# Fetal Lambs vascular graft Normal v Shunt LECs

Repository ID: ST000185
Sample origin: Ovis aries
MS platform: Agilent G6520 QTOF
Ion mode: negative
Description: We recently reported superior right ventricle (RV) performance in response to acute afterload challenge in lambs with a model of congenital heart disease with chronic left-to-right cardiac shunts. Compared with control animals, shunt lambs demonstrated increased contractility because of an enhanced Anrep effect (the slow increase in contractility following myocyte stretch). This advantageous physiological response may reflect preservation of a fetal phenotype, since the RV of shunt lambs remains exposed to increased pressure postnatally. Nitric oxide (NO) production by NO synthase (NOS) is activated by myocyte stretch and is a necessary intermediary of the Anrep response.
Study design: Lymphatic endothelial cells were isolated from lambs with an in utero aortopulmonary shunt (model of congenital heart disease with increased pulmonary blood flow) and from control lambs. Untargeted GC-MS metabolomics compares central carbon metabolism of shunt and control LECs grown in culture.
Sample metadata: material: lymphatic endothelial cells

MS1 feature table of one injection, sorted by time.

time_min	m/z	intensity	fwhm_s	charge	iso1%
27.72	436.861	1.3e3	9	1	30
27.72	218.923	1.0e3	24	-	-
27.74	171.102	1.0e3	23	-	-
27.74	181.008	9.0e2	9	-	-
27.76	194.936	2.1e3	44	-	-
27.76	223.020	1.1e3	9	-	-
27.77	305.218	1.3e3	73	-	-
27.77	440.857	1.3e3	37	-	-
27.77	402.977	1.0e3	52	-	-
27.79	457.832	8.9e2	50	-	-
27.81	434.873	9.5e2	21	-	-
27.84	1176.234	1.1e3	66	-	-
27.86	414.847	1.7e3	14	-	-
27.86	177.041	9.9e2	18	-	-
27.87	304.985	1.1e3	28	-	-
27.89	194.909	2.0e3	9	-	-
27.89	222.027	1.3e3	187	-	-
27.89	535.807	1.1e3	131	-	-
27.92	193.029	2.2e3	10	-	-
27.94	196.882	1.2e3	26	-	-
27.94	297.150	8.9e2	23	-	-
27.96	201.113	1.3e3	26	-	-
27.96	174.955	1.3e3	21	-	-
27.97	254.901	1.6e3	81	-	-
27.97	436.866	1.5e3	45	-	-
27.99	412.836	2.2e3	7	-	-
27.99	445.186	1.4e3	21	-	-
27.99	116.072	9.9e2	66	-	-
28.01	395.866	1.5e3	39	-	-
28.01	250.020	1.0e3	11	-	-
28.02	194.895	1.9e3	7	-	-
28.04	203.000	9.1e2	13	-	-
28.04	288.908	8.9e2	26	-	-
28.06	330.979	9.8e2	15	-	-
28.09	325.181	1.8e3	13	-	-
28.11	445.188	1.0e3	7	-	-
28.11	280.978	9.4e2	8	-	-
28.12	414.854	1.5e3	8	-	-
28.12	473.848	1.2e3	74	-	-
28.12	223.022	1.1e3	95	-	-
